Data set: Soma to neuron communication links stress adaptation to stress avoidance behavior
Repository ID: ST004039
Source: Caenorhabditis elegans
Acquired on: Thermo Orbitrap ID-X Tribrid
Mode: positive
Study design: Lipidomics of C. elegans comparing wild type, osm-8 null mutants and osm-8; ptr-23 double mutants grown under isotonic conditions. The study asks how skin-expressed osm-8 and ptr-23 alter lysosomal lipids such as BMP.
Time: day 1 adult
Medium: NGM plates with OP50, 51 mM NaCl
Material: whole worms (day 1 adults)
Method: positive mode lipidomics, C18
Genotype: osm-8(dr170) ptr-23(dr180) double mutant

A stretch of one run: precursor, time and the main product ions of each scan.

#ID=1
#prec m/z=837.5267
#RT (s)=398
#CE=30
ProductMz | abundance
124.9997 | 3
146.9812 | 7
184.0731 | 100
185.0765 | 2
524.3130 | 8
665.4540 | 13
666.4608 | 4
789.4420 | 3
END

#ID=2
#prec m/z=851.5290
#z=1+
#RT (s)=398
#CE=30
ProductMz | abundance
146.9817 | 56
166.1650 | 10
184.0725 | 100
239.8431 | 10
534.4901 | 11
666.4630 | 27
667.4634 | 62
668.4650 | 100
792.4610 | 26
851.5286 | 13
END

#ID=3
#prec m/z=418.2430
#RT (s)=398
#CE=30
ProductMz | abundance
50.3939 | 91
73.3967 | 100
108.3636 | 80
111.5353 | 94
174.4210 | 86
223.3717 | 87
237.0669 | 89
325.5161 | 99
END

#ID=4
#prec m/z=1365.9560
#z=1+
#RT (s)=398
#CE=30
ProductMz | abundance
184.0521 | 4
184.0732 | 100
185.0766 | 13
283.7285 | 2
826.5330 | 2
827.5379 | 4
828.5305 | 3
END

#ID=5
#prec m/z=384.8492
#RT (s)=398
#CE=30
ProductMz | abundance
57.0698 | 66
68.8983 | 49
71.0857 | 100
95.0852 | 53
97.0646 | 58
109.0647 | 56
109.1009 | 78
115.0753 | 92
143.0706 | 76
END

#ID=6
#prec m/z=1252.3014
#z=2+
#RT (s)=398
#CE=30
ProductMz | abundance
184.0732 | 100
185.0771 | 11
263.0104 | 7
524.3166 | 34
525.3157 | 16
665.4601 | 8
666.4627 | 17
762.1746 | 9
789.4464 | 10
790.4545 | 9
848.5187 | 8
849.5256 | 11
915.5178 | 7
END

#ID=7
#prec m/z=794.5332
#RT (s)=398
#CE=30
ProductMz | abundance
86.0959 | 4
106.0279 | 3
142.8959 | 2
175.9653 | 2
184.0731 | 100
377.9441 | 2
499.3819 | 3
794.5268 | 3
END

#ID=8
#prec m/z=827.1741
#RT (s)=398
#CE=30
ProductMz | abundance
124.9995 | 2
184.0733 | 100
185.0765 | 4
END

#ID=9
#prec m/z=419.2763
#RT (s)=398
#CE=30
ProductMz | abundance
57.0700 | 53
69.9477 | 40
71.0855 | 100
85.1012 | 65
88.0074 | 41
149.0231 | 81
267.9669 | 50
END

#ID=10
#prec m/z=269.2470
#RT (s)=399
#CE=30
ProductMz | abundance
123.0797 | 80
129.3271 | 77
226.9057 | 100
END

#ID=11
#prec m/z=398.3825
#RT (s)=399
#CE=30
ProductMz | abundance
74.0776 | 89
88.1123 | 100
119.9918 | 79
152.1781 | 70
267.8409 | 73
342.9488 | 79
END

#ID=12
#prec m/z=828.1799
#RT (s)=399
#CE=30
ProductMz | abundance
124.9996 | 2
184.0733 | 100
185.0766 | 14
END

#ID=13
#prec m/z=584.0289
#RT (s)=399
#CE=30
ProductMz | abundance
79.0045 | 29
84.0808 | 65
120.0572 | 83
123.1166 | 100
133.0862 | 44
178.8038 | 37
202.1080 | 95
216.1230 | 79
285.1847 | 32
378.0951 | 30
426.5226 | 29
440.3863 | 32
END

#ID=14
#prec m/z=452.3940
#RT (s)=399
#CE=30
ProductMz | abundance
52.0423 | 94
74.9869 | 94
103.0343 | 94
233.7598 | 95
266.7603 | 100
399.7257 | 97
END

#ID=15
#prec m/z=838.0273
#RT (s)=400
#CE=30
ProductMz | abundance
124.9996 | 3
146.9819 | 4
184.0731 | 100
185.0760 | 3
524.3147 | 4
665.4550 | 5
666.4583 | 2
END

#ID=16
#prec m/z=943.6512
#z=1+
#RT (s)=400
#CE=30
ProductMz | abundance
148.0920 | 3
181.0251 | 3
184.0731 | 100
300.0140 | 6
301.0139 | 8
360.7880 | 3
524.3121 | 16
525.3261 | 5
826.5406 | 5
END

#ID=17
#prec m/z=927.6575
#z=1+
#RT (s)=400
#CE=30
ProductMz | abundance
100.2412 | 34
162.6796 | 32
184.0740 | 100
344.6900 | 35
440.0533 | 37
END

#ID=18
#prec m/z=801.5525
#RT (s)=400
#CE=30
ProductMz | abundance
86.0961 | 4
124.9992 | 2
184.0731 | 100
185.0767 | 2
219.1740 | 46
END

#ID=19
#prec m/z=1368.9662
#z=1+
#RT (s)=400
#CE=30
ProductMz | abundance
184.0731 | 100
185.0766 | 17
199.9513 | 4
217.2773 | 4
259.7675 | 3
431.4976 | 4
827.5677 | 4
929.0833 | 4
1325.1169 | 5
END

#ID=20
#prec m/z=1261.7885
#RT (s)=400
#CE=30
ProductMz | abundance
136.0561 | 5
146.9815 | 37
184.0736 | 10
359.2616 | 5
643.4782 | 8
665.4538 | 100
666.4547 | 32
789.4414 | 28
790.4562 | 17
848.5170 | 24
849.5290 | 12
1129.8165 | 5
END

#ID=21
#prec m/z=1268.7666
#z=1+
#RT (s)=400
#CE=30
ProductMz | abundance
144.8132 | 22
184.0736 | 92
524.3142 | 100
525.3133 | 42
END

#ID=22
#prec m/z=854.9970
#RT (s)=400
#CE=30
ProductMz | abundance
124.9996 | 3
184.0730 | 100
185.0763 | 5
524.3121 | 5
END

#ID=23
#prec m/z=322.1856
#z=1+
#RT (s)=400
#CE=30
ProductMz | abundance
67.0245 | 84
84.2861 | 86
94.2981 | 79
210.2142 | 80
212.2723 | 100
END

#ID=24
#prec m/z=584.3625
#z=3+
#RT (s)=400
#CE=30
ProductMz | abundance
177.1137 | 40
202.1080 | 66
216.1228 | 76
284.1869 | 40
485.2872 | 83
500.6635 | 45
518.2233 | 40
572.0365 | 72
572.3682 | 100
572.7101 | 45
584.3704 | 71
667.9236 | 43
774.9791 | 64
775.4705 | 72
END

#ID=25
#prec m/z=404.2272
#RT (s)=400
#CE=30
ProductMz | abundance
88.1121 | 100
104.1146 | 55
115.7567 | 67
296.4691 | 56
384.0322 | 59
END

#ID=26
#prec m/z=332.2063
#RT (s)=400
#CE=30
ProductMz | abundance
61.9019 | 69
99.8554 | 67
122.9213 | 82
169.0860 | 100
END

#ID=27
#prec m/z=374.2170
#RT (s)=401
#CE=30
ProductMz | abundance
88.1122 | 100
119.9821 | 78
124.0025 | 82
169.0871 | 90
204.0660 | 81
252.0016 | 88
END

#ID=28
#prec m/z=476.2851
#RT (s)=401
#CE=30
ProductMz | abundance
81.7603 | 77
88.1118 | 100
99.0438 | 85
101.6498 | 88
188.8713 | 87
346.5008 | 80
END

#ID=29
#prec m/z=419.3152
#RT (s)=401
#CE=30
ProductMz | abundance
57.0699 | 48
59.0605 | 36
71.0854 | 100
85.1010 | 46
149.0236 | 55
188.8644 | 26
END

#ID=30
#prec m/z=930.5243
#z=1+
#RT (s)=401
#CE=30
ProductMz | abundance
146.9815 | 39
184.0740 | 30
220.0465 | 19
296.9712 | 18
665.4542 | 100
848.5327 | 17
END

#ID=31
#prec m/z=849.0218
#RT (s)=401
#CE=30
ProductMz | abundance
91.0542 | 3
93.0699 | 3
117.0696 | 2
119.0854 | 3
131.0854 | 3
146.9816 | 63
184.0731 | 17
359.2571 | 3
487.2224 | 6
643.4724 | 5
665.4534 | 100
666.4568 | 49
789.4452 | 14
790.4525 | 9
END

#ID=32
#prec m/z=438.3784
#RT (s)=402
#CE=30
ProductMz | abundance
89.0597 | 100
123.1165 | 73
183.0148 | 61
221.1134 | 67
239.1488 | 96
END

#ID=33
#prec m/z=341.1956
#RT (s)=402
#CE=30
ProductMz | abundance
55.9525 | 90
63.5877 | 97
85.2793 | 95
87.7766 | 95
96.6927 | 95
100.0320 | 90
102.6650 | 100
165.4798 | 100
215.2948 | 98
233.9960 | 89
END

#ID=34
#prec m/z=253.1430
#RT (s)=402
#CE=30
ProductMz | abundance
50.9720 | 79
57.9433 | 81
58.0148 | 82
59.8936 | 81
114.0985 | 80
131.0980 | 79
152.1200 | 82
166.8428 | 80
177.1274 | 100
193.7972 | 88
202.8481 | 96
217.1220 | 79
225.7385 | 86
247.1461 | 81
END

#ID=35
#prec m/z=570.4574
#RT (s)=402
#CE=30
ProductMz | abundance
89.0595 | 81
133.0858 | 100
177.1130 | 42
END

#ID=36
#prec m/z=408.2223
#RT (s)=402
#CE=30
ProductMz | abundance
95.1262 | 90
97.0647 | 67
99.0442 | 100
101.0596 | 99
125.8687 | 69
164.9572 | 68
235.0269 | 72
END

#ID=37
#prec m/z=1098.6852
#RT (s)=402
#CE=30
ProductMz | abundance
123.1167 | 47
166.1587 | 52
184.1692 | 43
202.1083 | 100
216.1234 | 78
285.1808 | 56
385.2706 | 53
423.3994 | 36
485.2869 | 41
515.3644 | 32
END

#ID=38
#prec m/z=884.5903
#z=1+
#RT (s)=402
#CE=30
ProductMz | abundance
184.0732 | 100
634.4081 | 2
826.5392 | 2
END

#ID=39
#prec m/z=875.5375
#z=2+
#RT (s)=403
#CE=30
ProductMz | abundance
166.1588 | 51
184.0734 | 27
216.1230 | 21
284.1873 | 17
285.1816 | 16
298.2022 | 18
367.2621 | 17
649.9445 | 18
857.5513 | 96
858.0508 | 100
858.5498 | 46
1416.8833 | 16
1548.9358 | 27
1549.9613 | 18
END

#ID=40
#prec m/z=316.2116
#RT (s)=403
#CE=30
ProductMz | abundance
57.0846 | 62
88.1117 | 66
111.0439 | 98
173.0404 | 63
316.2080 | 100
END

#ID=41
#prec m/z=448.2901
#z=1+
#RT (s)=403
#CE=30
ProductMz | abundance
51.9778 | 18
88.1119 | 100
97.0651 | 22
156.8226 | 17
214.0604 | 17
444.0364 | 18
END

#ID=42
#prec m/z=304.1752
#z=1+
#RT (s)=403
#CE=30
ProductMz | abundance
50.1734 | 100
69.7360 | 87
82.1299 | 94
130.5449 | 98
157.1673 | 99
209.0627 | 90
296.5977 | 87
END

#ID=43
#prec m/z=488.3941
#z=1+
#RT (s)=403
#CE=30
ProductMz | abundance
59.0604 | 64
87.0722 | 54
88.1118 | 100
91.5657 | 54
117.2980 | 59
END

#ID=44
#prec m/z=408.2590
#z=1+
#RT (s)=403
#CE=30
ProductMz | abundance
64.5997 | 79
99.0444 | 100
404.7871 | 92
END

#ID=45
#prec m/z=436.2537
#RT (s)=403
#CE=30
ProductMz | abundance
54.0962 | 17
71.0856 | 16
76.4380 | 16
85.3743 | 18
149.0228 | 100
167.0341 | 25
END

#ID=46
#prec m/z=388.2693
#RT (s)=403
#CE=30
ProductMz | abundance
64.5260 | 25
71.7673 | 25
88.1121 | 100
129.4133 | 24
141.4811 | 24
200.3058 | 24
371.1641 | 26
END

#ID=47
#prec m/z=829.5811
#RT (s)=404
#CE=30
ProductMz | abundance
124.9995 | 3
184.0731 | 100
185.0766 | 28
186.0778 | 17
END

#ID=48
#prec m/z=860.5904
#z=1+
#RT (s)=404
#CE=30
ProductMz | abundance
129.9545 | 5
146.9817 | 5
184.0731 | 100
189.0743 | 5
262.9084 | 5
301.9430 | 4
312.9709 | 5
323.1743 | 4
370.3264 | 5
677.5055 | 8
END

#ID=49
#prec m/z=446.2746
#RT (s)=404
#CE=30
ProductMz | abundance
88.1119 | 100
102.1278 | 44
306.2709 | 36
397.0053 | 39
END

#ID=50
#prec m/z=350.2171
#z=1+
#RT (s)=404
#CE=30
ProductMz | abundance
92.0612 | 95
106.8583 | 100
136.9890 | 87
165.0895 | 95
END

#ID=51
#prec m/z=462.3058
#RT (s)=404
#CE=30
ProductMz | abundance
59.0602 | 88
88.1121 | 100
99.0442 | 67
102.1276 | 91
214.8395 | 46
END

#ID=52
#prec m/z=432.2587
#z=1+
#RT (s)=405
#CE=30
ProductMz | abundance
85.9913 | 21
88.1121 | 100
96.0984 | 18
123.0807 | 28
221.0504 | 19
240.0583 | 20
341.1736 | 20
373.9024 | 26
END

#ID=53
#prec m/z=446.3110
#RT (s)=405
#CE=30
ProductMz | abundance
51.3850 | 26
67.3735 | 28
71.7370 | 26
71.7419 | 24
79.7472 | 25
88.1120 | 100
88.8309 | 25
102.1274 | 38
111.6904 | 25
200.7991 | 27
END

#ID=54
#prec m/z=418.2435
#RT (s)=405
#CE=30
ProductMz | abundance
67.0638 | 40
88.1122 | 100
102.1265 | 47
111.0803 | 50
152.8956 | 47
383.4179 | 40
END

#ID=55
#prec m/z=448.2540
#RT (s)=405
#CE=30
ProductMz | abundance
71.1275 | 34
83.1351 | 29
88.1117 | 100
99.0440 | 56
115.0750 | 34
247.3634 | 33
END

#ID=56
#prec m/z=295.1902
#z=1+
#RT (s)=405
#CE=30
ProductMz | abundance
52.3769 | 86
58.9017 | 87
79.7267 | 100
123.0796 | 94
137.3478 | 92
END

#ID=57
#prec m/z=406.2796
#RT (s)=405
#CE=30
ProductMz | abundance
52.8922 | 76
56.9770 | 69
88.1120 | 100
144.4730 | 69
146.3001 | 79
152.6071 | 79
154.3415 | 74
197.5038 | 73
210.6932 | 79
250.3943 | 70
END

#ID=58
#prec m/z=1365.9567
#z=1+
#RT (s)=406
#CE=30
ProductMz | abundance
146.4715 | 33
184.0736 | 100
192.2402 | 31
214.3845 | 37
561.4234 | 33
END

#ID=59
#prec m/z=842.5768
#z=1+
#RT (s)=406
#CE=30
ProductMz | abundance
125.0002 | 3
184.0522 | 5
184.0731 | 100
185.0773 | 5
659.4644 | 21
706.4975 | 2
783.4598 | 11
END

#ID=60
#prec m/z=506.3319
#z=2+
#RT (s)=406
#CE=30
ProductMz | abundance
117.4347 | 84
124.9601 | 79
219.1810 | 93
394.1648 | 100
438.6159 | 80
579.5075 | 87
END
